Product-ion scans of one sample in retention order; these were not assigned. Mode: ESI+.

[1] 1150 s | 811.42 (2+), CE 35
666.08|212 680.06|682
680.92|102 722.69|171
736.55|1000 737.51|199
788.09|156 1164.48|174
1165.49|151 1221.51|103

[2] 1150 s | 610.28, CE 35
195.13|174 236.19|97
365.23|143 368.21|108
397.19|931 398.33|213
436.15|120 448.20|1000
449.19|219 577.26|223

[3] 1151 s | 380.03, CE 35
310.07|108 311.12|390
311.95|1000

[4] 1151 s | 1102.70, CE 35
485.18|194 486.24|251
607.21|140 608.14|84
647.25|185 648.31|341
665.20|730 666.19|1000
1044.40|166 1084.41|378

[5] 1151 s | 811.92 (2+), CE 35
666.18|228 680.20|726
680.99|474 722.77|177
723.41|151 736.70|1000
737.50|666 788.56|231
1165.48|259 1166.50|156

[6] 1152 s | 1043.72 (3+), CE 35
963.84|434 988.88|999
1003.06|332 1008.67|317
1012.27|413 1018.07|1000
1018.89|409 1022.75|371
1427.81|385 1483.89|313

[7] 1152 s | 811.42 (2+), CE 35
665.80|99 666.48|114
680.01|660 722.60|196
736.52|1000 737.39|195
788.04|175 1164.47|203
1165.48|121 1221.46|125

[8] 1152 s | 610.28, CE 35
195.11|191 236.14|97
365.23|150 368.28|124
397.26|962 398.28|210
436.14|122 448.16|1000
449.14|228 577.20|254

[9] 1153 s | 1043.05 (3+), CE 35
952.09|474 964.07|356
983.05|468 988.96|594
1002.98|323 1012.25|510
1018.07|1000 1022.31|312
1427.63|620 1482.71|805

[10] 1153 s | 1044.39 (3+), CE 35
989.35|631 1003.63|609
1009.35|880 1012.66|1000
1018.37|890 1019.34|725
1022.80|669 1025.25|612
1429.35|513 1480.59|489

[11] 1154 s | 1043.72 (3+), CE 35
947.03|272 973.69|312
989.51|320 1009.02|492
1012.59|567 1018.53|1000
1022.09|283 1022.82|387
1427.93|338 1482.52|364

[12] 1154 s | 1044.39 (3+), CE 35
983.32|483 989.17|712
1003.56|503 1007.32|499
1009.47|576 1018.26|698
1019.38|1000 1028.15|389
1483.45|509 1484.06|354

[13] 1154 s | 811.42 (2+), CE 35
666.02|226 679.81|471
680.52|303 722.55|174
736.55|1000 737.45|179
788.09|143 1164.48|187
1165.44|121 1221.49|101

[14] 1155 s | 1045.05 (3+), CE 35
983.95|364 989.98|568
1006.62|330 1009.89|554
1013.30|484 1019.11|1000
1020.24|330 1023.22|658
1371.60|313 1484.14|661

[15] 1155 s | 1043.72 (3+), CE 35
982.86|428 988.92|1000
1011.67|674 1012.76|604
1018.03|726 1018.83|707
1022.53|931 1371.15|460
1428.48|421 1483.75|519

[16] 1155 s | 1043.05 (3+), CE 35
994.91|614 1003.17|436
1008.91|712 1012.20|1000
1018.10|902 1022.26|695
1370.19|750 1427.72|604
1474.21|432 1482.57|531

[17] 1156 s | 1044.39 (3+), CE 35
989.24|515 995.87|332
1009.44|704 1012.11|351
1012.91|354 1018.34|1000
1019.25|677 1022.34|598
1482.88|367 1483.66|351

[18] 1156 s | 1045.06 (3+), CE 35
989.98|712 1010.27|650
1013.35|1000 1015.48|562
1019.17|952 1020.14|616
1023.44|596 1371.57|719
1429.29|672 1484.23|867

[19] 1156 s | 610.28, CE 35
195.09|168 236.22|97
365.20|151 368.15|99
397.20|952 398.19|232
436.15|129 448.19|1000
449.17|206 577.17|223

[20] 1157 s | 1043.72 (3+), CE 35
983.06|447 989.15|888
1006.59|567 1012.33|467
1017.78|492 1018.78|1000
1022.14|412 1427.65|524
1482.80|462 1483.78|489

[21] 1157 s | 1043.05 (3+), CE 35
942.52|369 963.75|504
988.98|466 1008.96|791
1012.17|352 1018.12|1000
1021.94|576 1369.99|362
1445.14|385 1482.98|449

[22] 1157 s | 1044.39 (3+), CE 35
983.22|285 989.18|811
1003.48|361 1008.80|293
1014.20|320 1018.69|1000
1019.51|521 1022.18|398
1428.22|538 1483.15|480

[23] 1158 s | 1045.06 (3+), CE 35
959.28|275 990.18|602
1004.53|292 1010.18|758
1013.70|822 1019.30|1000
1020.23|467 1429.39|293
1484.18|425 1485.09|283

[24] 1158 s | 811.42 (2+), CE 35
666.09|254 680.04|708
680.88|140 722.58|190
736.54|1000 737.39|218
788.50|141 1065.47|95
1164.43|198 1165.44|133

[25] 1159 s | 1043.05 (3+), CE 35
983.27|686 988.98|714
1003.48|374 1012.39|1000
1018.88|473 1022.63|672
1370.82|424 1451.97|387
1480.27|354 1482.73|371

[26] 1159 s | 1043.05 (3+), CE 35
988.75|469 1003.05|337
1008.77|309 1012.40|398
1018.07|1000 1021.77|290
1022.44|456 1370.06|317
1427.50|442 1482.78|876

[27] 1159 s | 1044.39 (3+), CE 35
965.00|228 975.04|226
989.62|353 1004.77|243
1009.64|496 1012.92|537
1019.09|1000 1022.71|358
1452.64|248 1483.52|507

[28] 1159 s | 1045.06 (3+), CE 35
989.81|480 1013.57|1000
1014.41|524 1019.44|948
1023.18|518 1026.29|455
1429.23|646 1447.13|479
1484.16|625 1484.91|501

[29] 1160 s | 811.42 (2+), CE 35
665.78|112 666.49|172
680.08|656 681.02|136
722.59|176 736.57|1000
737.40|135 787.85|86
1164.41|173 1165.44|151

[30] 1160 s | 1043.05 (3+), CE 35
988.73|412 1002.73|343
1003.52|300 1008.82|416
1012.37|579 1013.14|253
1018.44|1000 1022.57|251
1025.67|252 1427.77|290

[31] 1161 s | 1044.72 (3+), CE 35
989.49|690 990.31|546
1003.84|631 1009.61|736
1012.88|645 1018.74|1000
1019.77|650 1022.98|488
1028.64|400 1484.18|482

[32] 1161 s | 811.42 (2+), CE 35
665.81|117 666.61|125
680.03|676 680.98|110
736.52|1000 737.44|166
788.05|132 1164.46|199
1165.48|126 1221.47|115

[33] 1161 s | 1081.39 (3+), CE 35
1018.19|758 1019.13|562
1021.24|424 1025.29|439
1027.47|642 1037.78|1000
1060.22|499 1427.58|441
1485.09|562 1540.40|750

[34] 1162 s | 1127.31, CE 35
486.35|57 997.08|53
997.70|58 1041.13|65
1066.89|119 1067.78|130
1068.57|1000 1069.74|255
1098.73|100 1108.63|230

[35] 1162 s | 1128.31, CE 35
548.89|85 749.72|102
867.58|78 899.33|162
1041.83|115 1069.51|1000
1070.28|285 1078.39|85
1099.41|212 1109.59|389

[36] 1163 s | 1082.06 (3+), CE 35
1008.73|1000 1012.33|710
1018.87|903 1022.36|686
1024.81|790 1027.88|808
1034.22|942 1060.77|820
1445.54|604 1485.91|791

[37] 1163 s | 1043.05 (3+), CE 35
988.99|930 1002.96|394
1012.19|479 1012.95|362
1018.35|1000 1022.21|520
1025.52|374 1427.64|519
1445.40|441 1482.71|927

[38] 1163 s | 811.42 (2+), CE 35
666.05|247 680.02|759
722.62|222 736.53|1000
737.42|193 788.06|167
1065.41|103 1164.45|210
1165.44|147 1221.46|107

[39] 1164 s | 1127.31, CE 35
866.23|64 885.57|57
997.62|70 1040.49|84
1066.66|86 1067.56|165
1068.55|1000 1069.65|267
1108.67|160 1109.80|65

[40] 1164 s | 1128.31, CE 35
640.18|68 934.68|98
998.35|108 1063.80|123
1069.53|1000 1070.53|135
1078.24|142 1098.45|94
1109.80|83 1110.66|140

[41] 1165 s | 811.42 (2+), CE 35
665.75|149 666.50|159
679.99|786 680.97|151
723.01|139 736.51|1000
737.41|229 788.02|222
1164.50|269 1165.54|159

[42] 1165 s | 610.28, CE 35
195.13|181 365.25|130
368.18|106 397.21|1000
398.29|250 436.05|135
448.19|971 449.28|211
577.22|273 578.29|79

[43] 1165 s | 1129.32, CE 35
643.57|205 673.08|133
867.47|267 868.69|404
903.49|739 935.46|143
1057.82|479 1070.67|558
1110.41|1000 1111.76|205

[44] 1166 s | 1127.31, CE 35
951.17|30 1026.85|31
1040.55|49 1068.47|1000
1069.59|278 1108.63|228

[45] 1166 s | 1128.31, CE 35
341.49|128 773.83|146
816.55|128 1067.74|418
1069.01|458 1069.71|1000
1070.51|132 1098.26|370
1100.26|86 1109.71|280

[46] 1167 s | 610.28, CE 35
195.13|178 236.11|96
365.16|131 368.24|99
397.18|929 398.25|217
436.08|153 448.22|1000
449.18|213 577.24|227

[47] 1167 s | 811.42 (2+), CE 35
665.74|95 666.47|154
680.04|663 680.90|143
722.57|164 736.57|1000
737.42|254 788.09|161
1164.48|193 1165.44|159

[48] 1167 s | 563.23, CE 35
450.55|208 464.86|235
497.33|148 513.35|169
516.25|417 516.98|141
531.66|188 534.03|1000
545.24|136 553.69|245

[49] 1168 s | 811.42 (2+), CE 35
666.07|374 680.05|1000
680.98|142 722.61|304
736.31|841 736.98|835
788.13|241 1065.36|148
1164.42|279 1165.42|229

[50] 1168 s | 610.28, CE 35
195.16|169 365.20|143
368.28|101 397.22|928
398.24|256 436.14|114
448.18|1000 449.20|250
577.26|211 578.36|98

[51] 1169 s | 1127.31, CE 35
997.65|85 1039.86|32
1067.46|153 1068.57|1000
1069.61|81 1108.62|225
1109.60|50

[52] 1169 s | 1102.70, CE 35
485.26|223 486.18|258
607.21|95 608.22|130
647.35|215 648.39|315
665.22|755 666.25|1000
1044.46|263 1084.48|290

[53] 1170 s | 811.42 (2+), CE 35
666.06|226 679.72|342
680.43|446 722.61|192
736.53|1000 737.41|174
788.01|134 1164.48|199
1165.47|167 1221.45|107

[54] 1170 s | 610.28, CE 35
195.12|173 236.12|98
365.22|138 368.19|126
397.23|965 398.23|241
436.12|139 448.18|1000
449.18|219 577.22|215

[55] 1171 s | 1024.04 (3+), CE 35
964.25|512 967.58|373
969.91|569 993.17|418
999.09|499 1009.39|482
1341.83|383 1445.46|357
1454.25|1000 1455.19|380

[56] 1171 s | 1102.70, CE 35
485.24|188 486.26|210
647.20|221 648.16|252
665.24|701 666.35|1000
892.42|96 893.24|79
1044.30|267 1084.50|414

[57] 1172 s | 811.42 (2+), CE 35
666.13|224 680.05|646
680.96|107 722.98|146
736.54|1000 737.50|152
788.05|139 793.52|104
1164.43|181 1165.49|137

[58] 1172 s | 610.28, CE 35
195.11|172 365.25|145
368.14|115 397.21|965
398.25|219 436.09|151
448.15|1000 449.17|203
577.20|217 578.25|94

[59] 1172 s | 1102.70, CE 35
485.30|197 486.20|242
647.24|197 648.20|260
665.20|764 666.26|1000
893.44|126 989.34|94
1044.38|329 1084.58|347

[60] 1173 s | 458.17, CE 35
151.15|232 168.11|42
210.12|1000 422.18|39

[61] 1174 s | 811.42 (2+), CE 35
666.02|238 680.03|610
680.93|141 722.61|168
736.52|1000 737.39|208
788.09|157 1164.47|205
1165.50|137 1221.50|107

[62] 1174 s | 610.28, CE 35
195.14|159 236.14|111
365.26|165 368.11|100
397.21|898 398.21|275
436.05|130 448.17|1000
449.17|268 577.22|251

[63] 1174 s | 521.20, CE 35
186.77|79 345.17|1000
349.41|82 359.21|344
371.23|75 403.81|126
427.17|80 432.02|188
464.34|87 503.22|154

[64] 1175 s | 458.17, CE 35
151.19|268 210.18|1000
340.23|34 422.12|32
440.18|47

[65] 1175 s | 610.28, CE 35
195.09|157 365.24|126
368.18|95 397.24|967
398.23|258 436.10|138
448.16|1000 449.23|251
577.28|257 578.21|96

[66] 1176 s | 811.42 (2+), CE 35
666.09|238 680.04|657
680.98|103 722.65|173
736.59|1000 737.41|143
788.10|154 1164.44|189
1165.46|115 1221.45|96

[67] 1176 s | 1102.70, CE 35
485.25|165 486.35|182
608.31|87 647.27|211
648.29|246 665.23|639
666.24|1000 892.28|149
1044.37|159 1084.64|383

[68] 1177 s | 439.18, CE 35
305.26|262 322.90|257
325.08|396 395.81|452
407.11|313 408.33|302
420.11|405 421.13|1000
425.41|485 438.89|281

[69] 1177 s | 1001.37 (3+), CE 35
916.04|477 921.78|995
945.92|570 951.45|608
957.54|824 977.90|673
980.63|1000 984.12|779
1318.09|971 1419.93|485

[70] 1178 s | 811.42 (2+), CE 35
666.07|317 679.70|319
680.54|699 722.57|254
736.20|457 736.92|1000
788.18|224 1065.38|127
1164.48|223 1165.46|222

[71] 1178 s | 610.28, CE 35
195.11|171 236.25|97
365.21|128 368.18|112
397.22|1000 398.21|215
436.08|145 448.20|980
449.20|226 577.27|219

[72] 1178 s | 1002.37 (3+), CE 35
922.02|632 941.85|385
946.22|729 951.74|519
957.65|1000 975.19|614
978.24|379 980.90|826
984.56|925 1318.14|444

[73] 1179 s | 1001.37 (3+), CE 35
945.66|452 951.91|708
957.55|1000 977.56|558
980.70|530 983.89|663
986.30|432 1309.74|432
1317.81|486 1318.56|544

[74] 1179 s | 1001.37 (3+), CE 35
921.70|557 945.56|565
951.52|769 957.92|385
974.71|465 977.84|687
980.34|1000 983.83|900
1317.85|657 1427.18|376

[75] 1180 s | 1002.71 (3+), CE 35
921.82|360 922.45|499
946.31|594 948.36|396
951.97|526 958.22|671
977.96|587 980.97|818
984.51|1000 1319.17|604

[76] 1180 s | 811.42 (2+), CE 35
666.08|227 680.08|712
681.03|167 722.76|224
736.56|1000 737.45|216
788.48|124 1164.44|185
1165.43|188 1221.42|104

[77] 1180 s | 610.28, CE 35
195.13|186 365.26|147
368.13|135 397.23|970
398.32|224 436.18|123
448.22|1000 449.30|212
577.29|246 578.32|91

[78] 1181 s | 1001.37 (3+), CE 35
921.83|778 946.09|642
957.50|1000 970.71|467
974.99|470 977.73|483
980.84|811 983.73|513
1317.86|880 1419.88|536

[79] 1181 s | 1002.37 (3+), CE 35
922.03|857 951.65|625
952.33|706 957.76|923
977.93|622 980.80|1000
983.58|651 984.57|575
1310.01|564 1318.48|1000

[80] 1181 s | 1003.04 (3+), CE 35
922.68|711 946.56|522
949.15|324 952.64|841
958.24|848 958.97|318
979.01|427 981.58|1000
984.67|985 1319.15|534

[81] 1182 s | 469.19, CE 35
163.25|51 302.07|40
306.83|305 377.15|36
414.72|51 432.63|273
433.26|233 443.70|55
450.36|420 451.10|1000

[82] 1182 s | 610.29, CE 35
195.13|145 236.21|89
365.15|122 368.14|116
397.17|895 398.28|217
436.12|115 448.14|1000
449.12|223 577.16|206

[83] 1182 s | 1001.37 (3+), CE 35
921.92|532 945.85|492
951.71|737 957.47|761
970.73|414 977.87|459
980.60|1000 984.20|737
1309.92|322 1318.52|601

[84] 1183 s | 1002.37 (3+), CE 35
922.05|485 946.36|550
951.86|711 957.89|372
971.17|365 978.23|330
980.93|1000 983.77|518
984.70|460 986.42|329

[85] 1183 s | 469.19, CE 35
162.98|122 289.05|38
307.05|136 331.16|45
418.68|55 431.46|63
432.23|96 432.95|352
450.45|788 451.14|1000

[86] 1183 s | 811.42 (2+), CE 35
666.07|239 679.77|408
680.50|406 722.63|215
736.55|1000 737.44|147
788.13|173 1065.41|95
1164.46|186 1165.48|173

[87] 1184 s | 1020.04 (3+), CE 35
939.78|305 940.42|375
959.39|415 965.54|310
969.96|1000 975.81|631
988.67|473 998.52|683
1002.04|952 1345.16|540

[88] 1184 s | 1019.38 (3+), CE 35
959.26|417 963.79|733
964.68|489 969.69|413
975.33|1000 988.69|502
994.64|424 998.33|791
1001.86|830 1345.50|541

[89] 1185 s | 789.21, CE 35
318.08|166 333.16|1000
375.19|66 465.02|54
494.87|74 626.87|40
656.74|50

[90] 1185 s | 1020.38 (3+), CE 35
960.73|439 969.64|475
970.32|333 975.87|1000
981.94|305 995.15|306
996.13|306 999.00|736
1002.06|492 1345.60|495

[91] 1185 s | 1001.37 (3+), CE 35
922.01|689 942.37|525
945.94|704 951.90|691
957.59|1000 978.29|572
980.82|796 983.77|633
984.48|534 1318.16|740

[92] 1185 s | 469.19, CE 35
163.15|75 289.05|97
307.22|44 308.31|46
330.19|39 431.12|56
433.17|161 435.64|52
450.15|412 451.13|1000

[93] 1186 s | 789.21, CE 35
318.17|158 333.04|1000
375.10|68 465.04|77
477.11|35 495.07|73
627.10|38 656.98|70

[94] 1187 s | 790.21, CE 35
318.11|149 333.11|1000
375.23|55 465.08|63
494.97|63 626.95|42
656.89|101

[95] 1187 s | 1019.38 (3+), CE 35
928.37|408 960.23|442
963.84|745 965.00|489
966.18|598 969.89|1000
975.44|710 996.29|387
998.63|820 1001.94|767

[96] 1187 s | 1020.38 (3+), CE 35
939.98|543 964.25|875
966.18|439 969.67|630
970.45|723 975.95|838
998.62|766 1002.25|1000
1345.62|581 1463.09|354

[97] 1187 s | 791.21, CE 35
319.03|176 320.13|108
333.19|280 334.10|330
335.25|307 634.04|120
706.98|141 765.78|1000
772.58|92 776.56|97

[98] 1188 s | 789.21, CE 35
317.01|33 318.04|198
333.06|1000 375.08|88
465.07|124 495.01|95
627.20|47 656.74|49

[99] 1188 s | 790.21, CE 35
318.12|161 333.09|1000
334.10|141 375.14|50
465.06|59 494.95|72
627.03|33 656.88|88

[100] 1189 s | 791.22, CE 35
333.18|209 334.20|280
335.17|202 377.18|177
465.21|106 690.51|116
691.77|98 762.50|263
765.73|1000 766.56|161

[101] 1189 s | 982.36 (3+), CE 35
902.76|391 946.01|407
951.61|740 957.44|1000
959.25|339 961.46|637
964.74|804 965.35|277
1289.18|267 1289.86|445

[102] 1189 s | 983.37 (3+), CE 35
946.56|329 951.85|617
953.13|330 957.90|1000
959.35|504 961.85|791
965.05|453 965.76|428
1290.10|427 1391.58|302

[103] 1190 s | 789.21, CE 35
317.10|32 318.16|162
333.04|1000 375.15|120
465.14|120 494.97|100
626.96|71 657.02|63

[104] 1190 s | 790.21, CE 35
318.10|156 333.07|1000
334.04|156 375.08|46
465.04|53 494.99|77
626.98|35 656.81|76

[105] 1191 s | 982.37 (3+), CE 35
902.88|539 928.21|270
945.98|626 951.83|614
957.49|1000 961.54|607
965.22|614 1289.07|292
1290.18|503 1392.13|356

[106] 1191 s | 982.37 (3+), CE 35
902.80|372 951.50|446
955.71|349 957.32|1000
959.10|343 961.52|406
964.99|376 1272.11|333
1289.40|352 1382.44|320

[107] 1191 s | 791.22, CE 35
333.45|1000 334.25|213
335.25|692 375.00|226
467.29|354 497.12|335
685.44|292 733.26|724
765.81|774 776.29|319

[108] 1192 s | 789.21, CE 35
318.12|146 333.07|1000
375.11|87 465.01|84
494.97|86 627.06|69
656.96|62

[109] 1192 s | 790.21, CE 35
318.08|156 333.04|1000
334.02|47 375.09|59
465.13|76 494.96|91
627.06|45 656.88|101

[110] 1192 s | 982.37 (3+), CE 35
927.81|401 942.56|416
946.13|418 951.82|534
957.36|1000 959.01|390
961.58|821 964.86|883
1289.57|565 1391.58|377

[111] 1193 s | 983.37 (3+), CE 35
897.34|410 903.12|774
951.85|1000 957.75|915
959.27|502 961.76|416
964.63|525 965.42|510
1281.01|448 1289.67|553

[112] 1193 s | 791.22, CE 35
318.09|140 333.19|251
334.05|133 334.98|107
375.76|248 377.20|121
404.32|74 466.07|141
591.22|73 765.79|1000

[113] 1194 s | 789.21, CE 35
317.39|40 318.15|160
333.05|1000 375.17|77
465.20|94 494.99|77
627.03|38 656.86|86

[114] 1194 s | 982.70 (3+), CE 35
902.90|561 942.52|320
945.91|360 951.77|627
956.98|382 957.58|427
961.56|769 964.90|1000
1289.26|342 1382.92|427

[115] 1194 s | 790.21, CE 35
318.05|163 333.11|1000
334.12|33 375.12|59
465.15|63 494.96|85
627.06|42 656.81|114

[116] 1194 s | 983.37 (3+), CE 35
897.53|546 902.88|550
952.12|1000 957.40|586
958.07|893 959.26|713
961.51|442 965.43|860
1289.62|529 1290.58|561

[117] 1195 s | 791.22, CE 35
333.18|437 334.12|560
335.12|435 362.23|252
467.05|376 629.13|241
659.33|489 717.90|578
765.90|1000 773.01|214

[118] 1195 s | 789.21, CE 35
318.04|152 333.06|1000
375.22|82 465.11|50
495.04|98 627.10|32
656.93|78

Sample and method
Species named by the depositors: Spinacia oleracea
Instrument: LTQ-FT (Thermo Fisher Scientific)
Sample: organism: Spinacia oleracea; tissue: leaf; treatment: normal film; cultivar: Nihon
Accession: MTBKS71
